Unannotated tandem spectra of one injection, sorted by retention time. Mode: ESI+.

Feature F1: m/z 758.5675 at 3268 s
strong (>30%): 698.5497 699.5195 184.0291
medium (5-30%): 574.5453 697.5848 575.5550
weak (<5%): 573.5582 700.4706

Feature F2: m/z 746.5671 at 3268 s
strong (>30%): 183.9854 703.5056
medium (5-30%): 605.5211 623.5051
weak (<5%): 386.2379 687.6006 481.2363 478.3718

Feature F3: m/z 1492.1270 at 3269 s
strong (>30%): 758.5846 734.6149 757.5914
medium (5-30%): 756.6143 748.6086 772.5992 698.5543 1433.2101
weak (<5%): 941.6653 573.5119 697.5242 574.4982 749.6110 917.6340

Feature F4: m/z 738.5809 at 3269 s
strong (>30%): 184.0735 186.0779 185.0771
medium (5-30%): 187.0814 125.0000
weak (<5%): 127.0042

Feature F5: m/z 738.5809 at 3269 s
strong (>30%): 184.0053 186.0212 185.0332
medium (5-30%): 187.0219 679.5883
weak (<5%): 188.0009 720.5854

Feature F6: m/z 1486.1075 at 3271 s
strong (>30%): 184.0735
medium (5-30%): 1298.3608 185.0786 736.5030 1244.0564 1468.0908 984.4956 1301.9092 494.2685 1342.2705 358.8984 458.8355 566.9685 354.3866

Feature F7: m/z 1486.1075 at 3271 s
strong (>30%): 750.6008 734.6251 752.7585 1119.3771 718.7793 768.8026 751.6265
medium (5-30%): 735.6418 732.7979 1121.1387 748.4401 736.6735 858.7419 720.6476

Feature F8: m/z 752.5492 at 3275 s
strong (>30%): 391.2347 734.5532 365.2188 390.2405 392.2522 364.2297 366.2948 388.3424
medium (5-30%): 389.2563 611.6405 184.0115 362.2900 387.2662 693.5226

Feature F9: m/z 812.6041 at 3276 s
strong (>30%): 184.0258 627.6056
medium (5-30%): 184.9991 186.0164
weak (<5%): 262.0002 753.5934

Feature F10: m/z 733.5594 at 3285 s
strong (>30%): 184.0462
medium (5-30%): 185.0407 402.3087 715.7128

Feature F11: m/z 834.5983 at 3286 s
strong (>30%): 184.0543
medium (5-30%): 774.5732 775.5642 371.1360 445.1306 355.1565 429.1197 649.5956
weak (<5%): 816.6390 773.6154 560.3564 650.5926 267.9698 506.2856

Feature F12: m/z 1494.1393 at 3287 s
strong (>30%): 760.5997 734.6018
medium (5-30%): 748.6119 774.6021 759.6433 943.7140 735.6018 1435.0981 758.6216
weak (<5%): 917.6598 736.5898

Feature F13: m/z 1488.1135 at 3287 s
strong (>30%): 1121.1118 754.6390
medium (5-30%): 756.6256 753.6497 992.9148 697.5499 748.6990 757.6223 1122.0717
weak (<5%): 749.6783 570.4775 694.6876 1429.2468 845.7188

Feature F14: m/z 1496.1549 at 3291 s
strong (>30%): 761.6442 735.6615 760.6442 762.6437 734.6232 736.6458
medium (5-30%): 775.6392 749.6333 748.6459 1437.1718 750.6407 776.6769 774.6822 944.7194

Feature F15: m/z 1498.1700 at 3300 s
strong (>30%): 736.6678 762.6506 763.6595 735.6272 761.6508 737.6459 764.7130
medium (5-30%): 734.6692 760.6307 738.7230 776.6572 1130.7269 1439.2856 750.6475

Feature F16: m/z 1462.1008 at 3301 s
strong (>30%): 728.5757 884.7274 885.6813 756.4453
medium (5-30%): 731.7303 545.6034 718.6692 748.6865 760.6104 1095.9579 914.1117 1340.0432 309.0278 702.5851

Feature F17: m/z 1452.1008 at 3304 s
strong (>30%): 718.6859 734.6960
medium (5-30%): 748.7524 717.8196 732.6699 735.7872 917.6624 1393.1642 692.6449 736.6851 901.6820 716.6230
weak (<5%): 760.6216 719.3738

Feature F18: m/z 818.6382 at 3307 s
strong (>30%): 760.6139 677.6578
medium (5-30%): 183.9787 759.6471 633.5673
weak (<5%): 758.6301 761.4565 800.7164 562.3428

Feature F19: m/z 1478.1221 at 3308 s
strong (>30%): 745.7045 744.6676 734.6482 735.6622
medium (5-30%): 718.6425 748.6976 719.7289 761.6560 1420.2280 749.7430 759.7277 760.7147 758.6725 917.7810

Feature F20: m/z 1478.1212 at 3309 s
strong (>30%): 744.6003 734.5934
medium (5-30%): 718.6406 760.6066 748.6743 758.6451 917.7582 1419.3027 743.6864 735.5616
weak (<5%): 774.7522 927.7526 736.6523 732.7465

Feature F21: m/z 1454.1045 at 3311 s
strong (>30%): 734.6721 720.6532 719.6819 735.6604
medium (5-30%): 718.6078 1395.2593 748.6750 733.9878 693.5853 736.7053 749.7415
weak (<5%): 903.7179 917.7848 918.6969

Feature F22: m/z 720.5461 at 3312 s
strong (>30%): 579.5663 551.5519 184.0122
medium (5-30%): 578.5981 577.5710
weak (<5%): 596.5627 184.9430 170.0887

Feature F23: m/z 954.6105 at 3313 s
strong (>30%): 744.5507 936.8055 371.0842 894.6790 931.5031
medium (5-30%): 831.6543 630.7581 612.5305 849.7771 283.2048 830.7964 490.5245 922.6355 301.9813

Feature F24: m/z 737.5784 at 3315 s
strong (>30%): 184.0734 185.0771
medium (5-30%): 186.0779
weak (<5%): 187.0813 125.0000

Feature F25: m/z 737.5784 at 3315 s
strong (>30%): 184.0395 185.0158 186.0363
weak (<5%): 187.0580

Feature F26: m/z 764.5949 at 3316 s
strong (>30%): 184.0736 185.0772 186.0780
medium (5-30%): 187.0815
weak (<5%): 125.0002

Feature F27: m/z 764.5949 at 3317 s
strong (>30%): 183.9962 186.0038 184.9679
medium (5-30%): 705.5854 623.5409 186.9726
weak (<5%): 746.5374 379.3350 721.5291 380.2921 378.3484

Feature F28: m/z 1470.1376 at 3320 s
strong (>30%): 735.6235 734.6259 736.6172
medium (5-30%): 749.6431 750.7190 748.6918 918.7144 919.6947 1411.2471
weak (<5%): 917.7777 737.5684

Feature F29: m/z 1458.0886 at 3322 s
strong (>30%): 740.5770
medium (5-30%): 1396.1676 734.4871 1175.9193 698.4692 650.4565 697.7676 750.7938 624.2115 854.9070 1403.1815 906.4574 1399.1827 1201.0461

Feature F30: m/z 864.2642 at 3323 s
strong (>30%): 815.1860 355.0802
medium (5-30%): 503.1285 445.1306 829.2378 429.0990 371.1016 577.0861 782.6968 281.0364 341.0101 519.1394 593.1635 267.0298

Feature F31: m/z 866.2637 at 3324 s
strong (>30%): 817.3365 355.1440 357.0752 356.0636
medium (5-30%): 831.3635 505.1858 816.6536 431.1749 447.1396 579.0935 578.2013 503.2496 429.1569 373.1382

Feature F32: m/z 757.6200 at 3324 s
strong (>30%): 184.0735 146.9821 574.4891 698.4817 552.5074
medium (5-30%): 573.4868 551.5039
weak (<5%): 147.9854 697.4752

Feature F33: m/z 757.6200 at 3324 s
strong (>30%): 698.5436 184.0138
medium (5-30%): 574.5381 697.5933 739.6479
weak (<5%): 699.5702 573.5286

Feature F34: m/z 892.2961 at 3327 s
strong (>30%): 355.0658 815.1393 503.1065
medium (5-30%): 445.1227 829.2585 429.1096 281.0917 577.1702 371.1144 341.0255 267.0638 519.1681
weak (<5%): 593.2242 874.5249

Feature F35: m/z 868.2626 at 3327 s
strong (>30%): 819.3278 833.1997 357.1795
medium (5-30%): 818.3542 355.1523 356.1067 358.0637 359.0045 431.1455 505.2085 581.2683 579.1890 447.2006 683.7039

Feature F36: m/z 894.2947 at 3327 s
strong (>30%): 355.0748 817.3751 357.1517 831.3589 356.1176 505.2236 429.1770
medium (5-30%): 579.3168 431.2297 373.1431 503.1270 504.2802 447.2148 371.1595

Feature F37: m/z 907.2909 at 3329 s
strong (>30%): 889.8417 429.2052 430.1143 356.0639 888.7108 847.6951 355.0710 848.6956 341.0036 651.4366
medium (5-30%): 846.8328 851.7095 754.0306 700.0244

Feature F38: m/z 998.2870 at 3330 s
strong (>30%): 963.1830 429.0852 503.1203
medium (5-30%): 355.0263 371.1937 281.1037 341.0749 445.1153 267.0050 961.6678
weak (<5%): 429.7626 519.1791 325.1353 741.2888

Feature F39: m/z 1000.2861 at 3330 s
strong (>30%): 965.2383
medium (5-30%): 355.0632 431.1901 505.2288 429.1381 447.2903 356.2158 371.1622 503.2014 963.7218 504.3220 727.5435 430.1205 281.2440

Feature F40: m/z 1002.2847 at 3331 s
strong (>30%): 967.2351
medium (5-30%): 505.2142 431.1552 966.1509 357.0132 432.1445 503.2005 504.1134 430.2899 283.0563 342.0754 429.1829 727.6019 433.2134

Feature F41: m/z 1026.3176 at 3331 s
strong (>30%): 429.0549 503.0521 355.0969 963.1167 280.9797 371.0495
medium (5-30%): 445.1318 341.0114 266.9910 519.1920 741.0016 325.0328 250.8993
weak (<5%): 415.0999

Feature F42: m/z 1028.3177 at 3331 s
strong (>30%): 429.1569 965.1863 431.0739 354.9916 503.1014 505.1974 281.0634 371.0764 504.1803 430.0981
medium (5-30%): 341.1003 267.0490 283.0886 357.1511

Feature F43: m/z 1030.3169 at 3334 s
strong (>30%): 967.3477 431.1384 505.1568 506.0433 281.9425 429.1221 373.1443 433.1377 354.9957 507.1953 430.1170 357.1482 504.4327
medium (5-30%): 432.2060

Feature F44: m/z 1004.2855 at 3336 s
strong (>30%): 969.2922
medium (5-30%): 967.9382 448.1337 506.2025 344.1044 431.2771 504.6059 433.2972 374.1377 432.4072 358.0579 430.1786 357.1332 269.9587

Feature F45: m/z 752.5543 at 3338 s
strong (>30%): 611.5897
medium (5-30%): 365.2531 364.2473 734.5824 391.2585 388.2874 366.2504 390.2744 392.2909 389.2995
weak (<5%): 387.2398 362.3062

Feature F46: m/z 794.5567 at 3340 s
strong (>30%): 653.5731
medium (5-30%): 652.6663 183.9834
weak (<5%): 651.5996 654.3053

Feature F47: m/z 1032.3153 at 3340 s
strong (>30%): 507.1366 505.2191 356.1160 431.3092 969.4127 343.3355 447.1470 504.1916 430.1122 776.6179 374.1274 357.9926 664.5990 373.2598

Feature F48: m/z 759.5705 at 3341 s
strong (>30%): 184.0466
medium (5-30%): 700.5454 185.0128 699.6451 576.6785
weak (<5%): 478.4227 741.7410 504.1810 503.2815

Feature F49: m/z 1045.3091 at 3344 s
strong (>30%): 1028.1663 1029.3925 281.2321 823.2524 928.7325 1017.7336 985.3134 788.9526 429.2512
medium (5-30%): 971.8057 945.8890 372.0173 600.2645 759.5317

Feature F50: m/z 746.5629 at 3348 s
strong (>30%): 605.5742 184.0187
medium (5-30%): 577.5773 703.5112 604.6248 603.6642 606.2496
weak (<5%): 184.9768 687.5747 728.5936 386.3096

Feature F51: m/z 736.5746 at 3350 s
strong (>30%): 184.0734
medium (5-30%): 185.0771 186.0778
weak (<5%): 125.0000

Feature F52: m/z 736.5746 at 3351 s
strong (>30%): 184.0383
medium (5-30%): 185.0194 185.9879

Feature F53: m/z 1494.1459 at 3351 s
strong (>30%): 760.6224 734.6173
medium (5-30%): 774.6455 748.6222 1435.1434 943.6633 917.6666
weak (<5%): 761.6036 735.3025 733.8527

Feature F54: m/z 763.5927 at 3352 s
strong (>30%): 184.0080 185.0025
medium (5-30%): 186.0032
weak (<5%): 187.0160

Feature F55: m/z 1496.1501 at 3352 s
strong (>30%): 761.6437 735.6207 734.6257 762.6233 760.6195 736.6149
medium (5-30%): 775.6285 749.6309 1437.2056 776.6174 750.7052 748.6378 774.6708 918.6766

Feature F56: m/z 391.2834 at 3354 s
strong (>30%): 148.9615 279.1286 113.0883
medium (5-30%): 261.0388 167.0047 373.4150 293.3398
weak (<5%): 374.2609

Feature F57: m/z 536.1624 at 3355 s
strong (>30%): 299.0621 281.0514 149.0450 415.0370
medium (5-30%): 344.9766 167.0555 359.0290 221.0844 223.0636 341.0184 326.9658 239.0950 184.0732 225.0427

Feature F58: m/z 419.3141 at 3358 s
strong (>30%): 275.0883 127.0488 293.1704
medium (5-30%): 401.3182 148.9920 261.1067 377.0595 289.2022 141.1082
weak (<5%): 402.3084 363.1620 307.2733 167.0895 361.2749

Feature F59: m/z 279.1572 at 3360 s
strong (>30%): 205.0460
medium (5-30%): 261.2110 149.0169 223.0605 167.0011
weak (<5%): 219.0783 221.2071 187.1386 262.1440

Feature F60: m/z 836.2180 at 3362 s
strong (>30%): 184.0125 447.0980 371.0710 445.0997 651.5995 373.0513
medium (5-30%): 429.0703 355.0350 431.1080 446.0943 372.0770 340.9996 357.0594 430.0823

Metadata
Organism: Mus musculus
Mass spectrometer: LTQ Orbitrap Velos Pro
Study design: Lipidomics of mouse lung after infection with wild-type or mutant H7N9 influenza virus, compared with mock inoculation. Lungs were collected at 1, 2, 4 and 7 days after infection with about 5 biological replicates per group.
Material: lung
Method: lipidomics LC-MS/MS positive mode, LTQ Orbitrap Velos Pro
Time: 2 days
Data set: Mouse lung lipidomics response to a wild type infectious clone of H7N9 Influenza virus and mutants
